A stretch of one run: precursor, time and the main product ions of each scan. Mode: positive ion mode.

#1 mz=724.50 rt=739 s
# High (> 50 %)
703.2037; 721.2164
# Mid (15–50 %)
499.1068; 701.2311; 702.2580; 703.2859; 704.2130; 704.4351; 705.2107; 705.2815; 707.3806; 708.1276; 709.2615; 709.3732; 710.1624; 711.3263; 712.1583; 718.2349; 719.2433; 722.2097
# Low (≤ 15 %)
500.1197; 515.1050; 592.1422; 669.2123; 699.4000; 706.2517; 706.4166; 707.2961; 708.2708; 713.1688; 714.3962; 715.2007; 715.3622; 717.2711; 719.3514; 719.4297

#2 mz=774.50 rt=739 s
# High (> 50 %)
414.3009; 503.1095; 731.6962; 758.2065; 759.2136; 761.2329; 764.1101; 766.1130; 769.2500; 769.3898; 770.4109
# Mid (15–50 %)
432.3083; 450.3221; 750.2087; 751.3775; 752.4276; 753.3222; 756.8604; 757.4523; 757.8400; 758.4362; 759.4384; 761.4523; 762.4537; 763.9094; 764.4083; 764.8724; 765.3740; 767.1827; 767.3713; 769.4249; 771.3163; 771.3837; 772.4148

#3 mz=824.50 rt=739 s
# High (> 50 %)
414.2949; 432.3098; 788.4056; 810.3949; 813.4235
# Mid (15–50 %)
433.3199; 450.3212; 641.3369; 650.3234; 731.6887; 789.4123; 790.3886; 801.1608; 803.3101; 803.3876; 804.2853; 804.9334; 805.0862; 805.4292; 806.2189; 806.4343; 807.0816; 807.4438; 811.1993; 811.4015; 812.4056; 814.1519; 814.4218; 817.4323; 818.7234; 819.4422; 819.7119; 820.2552; 822.5029

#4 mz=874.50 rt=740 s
# High (> 50 %)
857.4583
# Mid (15–50 %)
579.5416; 835.4311; 845.4821; 852.4727; 853.4017; 853.8392; 854.4366; 854.8751; 856.0143; 856.3770; 857.1331; 858.4114; 858.4786; 859.4419; 859.9836; 860.4574; 861.0613; 861.4645; 863.9436; 864.3081; 865.3273; 865.5420; 865.9805; 867.3540; 868.9517; 871.4212; 872.4174

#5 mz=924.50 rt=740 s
# High (> 50 %)
863.0074; 884.2729; 903.2603; 907.2430; 907.7309; 908.0696; 908.9761; 909.9098; 910.0793; 910.5628; 910.7462; 911.1367; 911.2917; 911.4496; 911.5431; 911.9991; 912.4885; 913.2400; 913.3779; 913.9922; 914.3765; 914.7806; 915.3693; 915.4451; 916.4680; 917.4440; 919.3964; 920.5373

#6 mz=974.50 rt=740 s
# High (> 50 %)
950.7027; 951.5157; 954.5262; 971.4440; 971.5161; 972.5196; 972.8787
# Mid (15–50 %)
951.1774; 951.3923; 952.1063; 952.3118; 953.4005; 954.0942; 954.2487; 956.2532; 957.5296; 961.3865; 964.5486; 965.6485; 966.3137; 967.5442; 968.5918; 969.0966; 969.2259; 969.9802; 970.4086; 971.2928; 971.8247; 972.7324

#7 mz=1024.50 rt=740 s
# High (> 50 %)
1001.8237; 1002.0638; 1003.7068; 1003.9670; 1005.9617; 1006.3043; 1006.3934; 1006.5646; 1006.8367; 1007.0641; 1007.3200; 1007.4931; 1007.6184; 1007.7657; 1008.3531; 1008.5640; 1008.9889; 1009.2255; 1009.6026; 1010.0324; 1010.5060; 1010.8372; 1013.6272; 1014.2968; 1014.5676; 1015.9130; 1016.1626; 1016.2832; 1017.0269; 1018.4280; 1018.6340; 1019.0438; 1019.4656; 1022.3798

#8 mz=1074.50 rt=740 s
# High (> 50 %)
274.0955; 366.1432; 657.2427; 1052.5806; 1055.5985; 1056.1796; 1059.5887; 1065.0724; 1067.3134; 1067.9718; 1070.2130; 1071.0177
# Mid (15–50 %)
1052.7164; 1053.5621; 1054.1046; 1056.5975; 1060.8601; 1062.4623; 1067.5708; 1068.9801; 1069.4047; 1069.7928

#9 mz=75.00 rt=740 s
# High (> 50 %)
59.0498
# Mid (15–50 %)
61.0338; 69.0453
# Low (≤ 15 %)
51.0234; 52.0283; 53.0033; 53.0385; 55.0537; 56.0504; 57.0575; 58.0659; 60.0520; 60.0807; 65.0385; 67.0563; 70.0656; 72.0807

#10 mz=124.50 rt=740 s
# High (> 50 %)
118.0855
# Mid (15–50 %)
58.0650; 59.0488; 73.0636; 108.0756; 109.0098
# Low (≤ 15 %)
55.0540; 56.0480; 58.0275; 59.0726; 60.0443; 61.0320; 61.0603; 65.0378; 66.0330; 67.0529; 69.0687; 70.0656; 71.0835; 72.0821; 77.0388; 81.0725; 85.0625; 91.0529; 93.0705; 105.0653; 107.0709; 111.0746; 112.8969; 113.0539; 114.0520; 114.0919; 117.0627; 119.0855; 121.0274; 122.0964

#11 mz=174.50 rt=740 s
# High (> 50 %)
135.0443; 149.0228; 163.0392
# Mid (15–50 %)
59.0492; 67.0534; 69.0674; 77.0371; 91.0547; 93.0673; 105.0660; 107.0483; 114.9602; 117.0688; 120.0801; 121.0661; 128.0611; 129.0691; 130.0744; 131.0823; 132.0750; 133.0637; 133.0999; 135.1030; 136.0822; 142.9919; 145.0677; 151.1086; 157.0928; 158.0945; 161.0961; 162.1121; 163.1165; 166.0844; 168.1411; 170.0965; 171.1014

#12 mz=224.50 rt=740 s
# High (> 50 %)
121.0617; 149.0218; 179.1076; 180.1734; 205.1568; 208.1687
# Mid (15–50 %)
55.0540; 67.0532; 69.0687; 81.0684; 83.0840; 91.0531; 93.0664; 95.0842; 107.0847; 109.0987; 119.0847; 121.0264; 121.1020; 129.0676; 133.0989; 155.0795; 159.0640; 161.1297; 163.1479; 165.0560; 179.1415; 187.0960; 188.0733; 198.1847; 209.1178; 209.1528; 214.1773; 217.1035; 219.1749; 220.1836

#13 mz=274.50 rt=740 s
# High (> 50 %)
149.0223
# Mid (15–50 %)
167.0721
# Low (≤ 15 %)
121.0288; 121.0636; 131.0490; 150.0249; 151.0728; 154.0678; 166.0774; 168.0726; 179.0697; 179.1042; 180.0791; 191.0853; 201.0488; 202.0422; 203.0432; 204.0352; 205.0854; 207.1005; 216.0547; 227.1192; 237.1092; 239.1185; 244.0509; 245.0540; 246.0491; 253.1430; 255.1146; 256.1189; 257.0639; 258.2154; 262.0625; 264.0602; 266.1707; 270.2726

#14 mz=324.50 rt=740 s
# High (> 50 %)
314.2330
# Mid (15–50 %)
85.0283; 255.1143; 283.1062; 315.1332; 315.2368
# Low (≤ 15 %)
135.1167; 153.1266; 179.0698; 195.1336; 211.0879; 212.0945; 213.0994; 227.1168; 228.1248; 237.1122; 241.0945; 255.1596; 256.1170; 269.1306; 279.1219; 284.1110; 287.1335; 295.2268; 296.1369; 297.1253; 299.1352; 301.1233; 311.2178; 313.1522; 313.2431; 314.1547; 316.1335; 316.2406; 317.1284; 319.1211

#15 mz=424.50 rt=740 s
# High (> 50 %)
412.2860; 414.3006
# Mid (15–50 %)
133.0987; 185.1241; 207.1735; 215.1795; 321.2539; 339.2699; 365.1992; 371.1974; 375.1718; 401.2163; 403.1964; 413.1335; 413.2827; 415.3023
# Low (≤ 15 %)
112.8948; 145.1025; 149.0224; 161.1343; 175.1423; 207.0312; 221.0835; 227.1728; 267.2061; 295.1001; 297.1060; 337.2600; 399.3361; 409.1859; 409.2267; 410.2097; 415.1285; 415.2018; 419.1268; 419.2200

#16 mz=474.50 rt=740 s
# High (> 50 %)
341.0161; 358.1508; 359.1587; 445.1225; 463.2596
# Mid (15–50 %)
147.0629; 207.0325; 209.1169; 221.0819; 251.1271; 281.0501; 295.1049; 299.1382; 331.1682; 342.0169; 343.0160; 360.1627; 429.0888; 430.0867; 430.2953; 431.0835; 446.1205; 446.2985; 447.1213; 448.1215; 451.1760; 455.2274; 456.3265; 457.1924; 458.1872; 459.1860; 462.1457; 462.2622; 464.2816; 465.2609; 468.2261

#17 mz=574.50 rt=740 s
# High (> 50 %)
357.2820
# Mid (15–50 %)
299.1403; 356.2865; 358.2887; 359.2865; 375.2953; 412.2860; 413.2906; 486.2649; 488.2708; 547.2807; 551.2297; 552.3005; 553.3224; 554.2656; 555.2612; 556.2999; 557.2403; 557.3909; 558.2357; 560.2636; 561.2653; 561.3352; 563.2536; 563.3080; 564.2101; 564.3550; 568.3701; 569.2956; 570.3416

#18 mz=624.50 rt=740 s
# High (> 50 %)
414.3051; 432.3137
# Mid (15–50 %)
415.3088; 433.3171; 450.3256; 590.3369; 607.3039; 608.3451; 610.1897
# Low (≤ 15 %)
221.0861; 303.1759; 339.2689; 355.0715; 356.0731; 416.3091; 434.3208; 435.3502; 451.3297; 472.3039; 591.3425; 602.3099; 604.2948; 605.2760; 608.1368; 609.3522; 611.1827; 612.1822; 612.3693; 613.1805; 613.3618; 614.2567; 615.2651; 616.3732; 617.2496; 618.3784; 619.3905

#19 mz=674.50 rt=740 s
# High (> 50 %)
664.3123
# Mid (15–50 %)
488.2806; 651.3307; 652.3102; 665.3151; 666.3152; 667.3295
# Low (≤ 15 %)
315.0966; 333.1121; 429.0992; 430.0898; 445.1634; 483.1317; 489.2809; 490.2772; 510.2578; 511.1989; 529.2097; 629.2180; 647.2365; 648.2453; 650.3326; 651.2617; 653.3331; 654.3177; 655.3094; 659.2832; 660.4034; 661.2981; 662.1624; 662.3101; 663.2841; 668.3513; 669.2623; 671.2659; 672.3419

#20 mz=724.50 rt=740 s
# High (> 50 %)
702.2513; 703.1990; 721.2020
# Mid (15–50 %)
499.1061; 515.1038; 701.3913; 704.1960; 704.4440; 705.2132; 705.3228; 706.2051; 706.2651; 708.1588; 709.2612; 709.3560; 710.1588; 712.1682; 717.3631; 719.2267; 720.4073; 722.2156
# Low (≤ 15 %)
371.1565; 500.1124; 695.1617; 701.2802; 702.8950; 704.2517; 705.4129; 708.2883; 713.2950; 714.3857; 717.2716; 721.3805

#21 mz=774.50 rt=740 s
# High (> 50 %)
769.3963
# Mid (15–50 %)
120.0778; 414.3009; 432.3060; 433.3179; 450.3242; 503.1235; 731.6953; 750.3933; 751.4390; 752.4666; 753.4261; 754.3476; 754.4474; 755.3884; 755.7292; 756.3032; 758.2053; 759.2181; 760.2044; 761.2371; 761.3729; 762.2442; 763.3112; 763.4012; 763.4481; 764.1230; 765.1146; 766.1119; 766.3736; 768.3730; 770.3931; 771.3889

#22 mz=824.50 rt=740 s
# High (> 50 %)
414.2998; 432.3151; 788.3958; 805.4225; 810.3885; 811.3768; 813.4245; 814.4233
# Mid (15–50 %)
159.0906; 415.3000; 450.3207; 634.3506; 763.3958; 789.4145; 792.3370; 801.3933; 803.3696; 804.2482; 804.4715; 806.3991; 807.3169; 807.3939; 809.3963; 811.8093; 812.3834; 815.4382; 817.3612; 818.4429; 818.6791

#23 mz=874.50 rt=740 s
# High (> 50 %)
853.4523; 857.4520
# Mid (15–50 %)
577.5199; 666.3744; 834.4878; 850.8510; 852.3658; 852.9593; 854.2268; 854.4478; 857.0526; 857.2659; 857.6906; 858.4623; 860.0193; 860.3789; 861.3012; 863.5737; 864.2233; 864.3423; 864.7497; 865.6624; 866.5181; 870.4257
# Low (≤ 15 %)
851.3056

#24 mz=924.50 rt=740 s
# High (> 50 %)
129.1032; 863.7435; 899.0748; 901.0460; 901.4752; 903.4818; 903.6836; 904.3190; 904.8563; 907.2762; 908.2686; 908.4239; 910.0485; 910.1741; 911.4495; 911.5289; 911.6867; 912.4443; 913.0601; 913.7134; 914.1205; 915.4088; 916.0314; 918.4474; 920.4077; 920.5696; 921.5443

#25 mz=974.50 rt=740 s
# High (> 50 %)
952.4973; 959.9475; 963.2281; 964.3265; 964.5718; 965.3818; 965.8148; 968.5137; 971.1873; 971.4062; 971.6675; 972.3673; 972.8540
# Mid (15–50 %)
953.6660; 955.2631; 957.2166; 957.4318; 957.9362; 959.4383; 960.1038; 960.7075; 962.2226; 968.6323; 969.3987; 972.6850

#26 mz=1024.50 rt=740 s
# High (> 50 %)
1004.4135; 1004.6453; 1005.9525; 1006.1345; 1006.7559; 1007.2751; 1007.4624; 1008.1631; 1008.8712; 1021.5385
# Mid (15–50 %)
1002.4234; 1003.6459; 1005.4310; 1005.7015; 1007.0750; 1007.9855; 1008.2798; 1008.5727; 1009.0360; 1009.2942; 1010.2343; 1010.5897; 1012.2386; 1013.6329; 1014.1233; 1015.7557; 1016.3172; 1016.4246; 1017.3326; 1017.6202; 1021.3561; 1022.0176; 1022.4537

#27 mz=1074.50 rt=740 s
# High (> 50 %)
274.0911; 366.1419; 1044.9191; 1052.6421; 1054.0519; 1054.6519; 1057.3357; 1058.4519; 1060.6377; 1062.0476; 1063.3873; 1066.0155; 1066.3235; 1066.6481; 1071.4015; 1071.8549; 1072.1996
# Mid (15–50 %)
1055.7384; 1055.8994; 1057.0348; 1058.9204; 1059.4745; 1059.8215; 1062.3529; 1062.8550; 1063.6318; 1066.4603; 1067.4216; 1067.5381; 1069.2783

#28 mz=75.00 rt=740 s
# High (> 50 %)
59.0493
# Mid (15–50 %)
53.0026; 61.0394; 69.0448
# Low (≤ 15 %)
51.0254; 53.0399; 55.0531; 56.0488; 58.0663; 60.0455; 60.0802; 65.0383; 67.0467; 68.8346; 70.0663; 72.0791

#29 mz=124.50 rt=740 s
# High (> 50 %)
58.0637; 118.0874
# Mid (15–50 %)
59.0488; 59.0716; 65.0389; 93.0465; 121.0321; 122.0964
# Low (≤ 15 %)
51.0214; 55.0540; 61.0300; 69.0697; 70.0658; 72.0812; 73.0660; 77.0380; 79.0556; 81.0723; 84.9593; 85.0666; 91.0531; 92.0512; 93.0680; 100.0748; 104.0549; 106.0648; 107.0704; 108.0800; 109.0095; 109.0835; 114.0914; 115.0569; 117.0740; 119.0868; 120.0774; 121.0659

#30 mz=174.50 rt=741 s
# High (> 50 %)
135.0424; 149.0231; 162.1126; 163.0383
# Mid (15–50 %)
55.0537; 67.0545; 73.0651; 77.0378; 89.0591; 91.0543; 95.0856; 103.0339; 107.0474; 112.8965; 115.0564; 117.0672; 120.0813; 121.1010; 128.0649; 133.0275; 133.0640; 133.1018; 135.1053; 143.1148; 145.0598; 145.1036; 152.1422; 155.0804; 158.1584; 159.0841; 161.0944; 163.1309; 164.0637; 166.0912; 170.0975; 171.1518

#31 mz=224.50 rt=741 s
# High (> 50 %)
121.0634; 149.0225; 179.1061; 205.1582; 208.1697
# Mid (15–50 %)
55.0531; 67.0519; 69.0685; 73.0638; 81.0696; 83.0842; 91.0520; 93.0680; 95.0839; 119.0837; 121.0992; 133.0985; 135.1146; 141.0010; 145.0986; 149.1286; 159.0670; 161.1287; 163.1472; 165.0535; 167.0691; 180.1715; 181.1649; 197.1528; 203.1406; 206.1574; 214.1774; 217.1079; 219.1755; 220.1838; 221.1877

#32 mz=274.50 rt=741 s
# High (> 50 %)
149.0237
# Mid (15–50 %)
167.0744; 244.0531; 262.0613
# Low (≤ 15 %)
57.0704; 121.0295; 150.0274; 151.0768; 168.0776; 179.0698; 179.1050; 180.0804; 191.0865; 201.0474; 202.0443; 203.0453; 204.0419; 205.0864; 216.0585; 227.1210; 237.1123; 238.1243; 239.1241; 245.0596; 246.0527; 252.1370; 255.1134; 259.2137; 261.1240; 262.2426; 263.0763; 264.0630; 264.1447; 266.1738; 270.2823; 271.2804

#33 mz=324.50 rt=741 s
# High (> 50 %)
314.2356
# Mid (15–50 %)
85.0288; 227.1179; 241.0976; 255.1147; 283.1121; 296.1407; 297.1271; 314.1523; 315.1385; 315.2387
# Low (≤ 15 %)
144.1033; 179.0716; 195.1371; 211.0912; 212.0959; 213.1004; 237.1096; 242.1012; 243.1092; 255.1631; 256.1177; 269.1311; 273.1228; 277.2148; 279.1229; 284.1152; 287.1176; 299.1396; 301.1299; 312.2107; 315.0607; 316.1387; 316.2412; 319.1298; 322.1550

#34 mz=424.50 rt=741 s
# High (> 50 %)
414.2976
# Mid (15–50 %)
175.1329; 409.1733; 412.2835; 413.1277; 413.2910; 415.2530; 415.2993
# Low (≤ 15 %)
133.0991; 159.1174; 161.1302; 185.1165; 189.1606; 201.1583; 207.1746; 221.0850; 225.1817; 239.1622; 243.1861; 319.2418; 337.2488; 339.2670; 365.2047; 391.2614; 401.1593; 401.3155; 402.2419; 407.1691; 407.3307; 410.1311; 411.2272; 414.1195; 416.2993; 417.1565; 419.2170; 422.2334

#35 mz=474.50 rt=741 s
# High (> 50 %)
341.0185; 358.1550; 359.1581; 445.1193; 463.2653
# Mid (15–50 %)
147.0649; 207.0347; 209.1166; 221.0846; 251.1279; 269.1376; 299.1413; 330.1550; 331.1599; 342.0217; 343.0143; 359.0438; 360.1631; 369.1212; 412.2783; 429.0894; 430.0909; 430.2970; 446.1250; 447.1244; 453.2324; 454.2296; 457.1868; 461.2018; 462.1314; 462.2734; 464.2892; 465.2514; 466.3058; 469.2332; 470.2862

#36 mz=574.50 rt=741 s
# High (> 50 %)
357.2780; 567.2645
# Mid (15–50 %)
358.2811; 412.2884; 430.2944; 517.2397; 547.3312; 551.2750; 553.3207; 556.2480; 557.2372; 557.3822; 559.2244; 559.3555; 561.2995; 562.3204; 564.2423; 566.2189; 566.3552; 568.2655; 568.3447; 569.3102; 571.2571

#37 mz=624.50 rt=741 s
# High (> 50 %)
414.3012; 432.3115
# Mid (15–50 %)
415.3032; 433.3151; 450.3242; 590.3369; 607.2944; 608.3364; 610.1844
# Low (≤ 15 %)
303.1698; 321.2616; 339.2634; 355.0702; 356.0758; 416.3077; 451.3278; 472.3037; 591.3314; 601.2397; 605.2823; 606.3062; 608.1299; 609.1447; 609.3414; 611.1959; 612.1788; 615.2661; 616.3719; 617.2583; 617.4597; 618.3835; 619.2872; 619.3760; 620.2823; 621.3585

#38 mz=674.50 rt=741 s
# High (> 50 %)
664.3107; 665.3145
# Mid (15–50 %)
488.2778; 651.3079; 666.3097
# Low (≤ 15 %)
315.1276; 333.1104; 341.0189; 429.0880; 461.1510; 489.2829; 490.2742; 510.2449; 529.2089; 629.2266; 647.2373; 650.3318; 652.3226; 653.3184; 654.3259; 657.3458; 661.2804; 662.1767; 662.2872; 663.2568; 663.4248; 667.3292; 668.2547; 668.3646; 669.2636; 669.3375; 670.2324; 670.3297; 671.1959; 671.3200; 672.3123

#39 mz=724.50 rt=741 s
# High (> 50 %)
702.2581; 703.1986; 705.2079; 721.2110
# Mid (15–50 %)
499.1168; 500.1112; 515.1134; 701.3648; 704.2009; 704.2630; 704.4431; 707.2759; 708.1429; 709.3638; 710.1733; 711.1875; 711.3382; 712.1722; 712.3751; 717.3367; 718.2234; 722.2183
# Low (≤ 15 %)
517.1115; 526.2327; 607.1194; 686.3240; 692.1505; 701.2054; 706.2796; 706.3768; 709.2477; 715.2215; 715.3478; 721.3282; 721.4024

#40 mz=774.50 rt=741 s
# High (> 50 %)
769.3930
# Mid (15–50 %)
120.0821; 414.3029; 432.3097; 450.3238; 724.5303; 752.4311; 755.3922; 756.4669; 757.3080; 757.4573; 758.2306; 759.2196; 760.2090; 761.2239; 763.4139; 764.1301; 766.1196; 767.3963; 768.3691; 771.3671; 771.4130; 772.3111; 772.4036
# Low (≤ 15 %)
684.3680; 731.6904; 752.3111; 753.3072; 754.4532; 757.3954; 758.3626; 769.5232; 770.4274; 772.4810

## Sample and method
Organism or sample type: Homo sapiens
MS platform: TripleTOF 5600+
Method: SWATH positive mode
Clinical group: NASH with hepatocellular carcinoma
Material: serum
Data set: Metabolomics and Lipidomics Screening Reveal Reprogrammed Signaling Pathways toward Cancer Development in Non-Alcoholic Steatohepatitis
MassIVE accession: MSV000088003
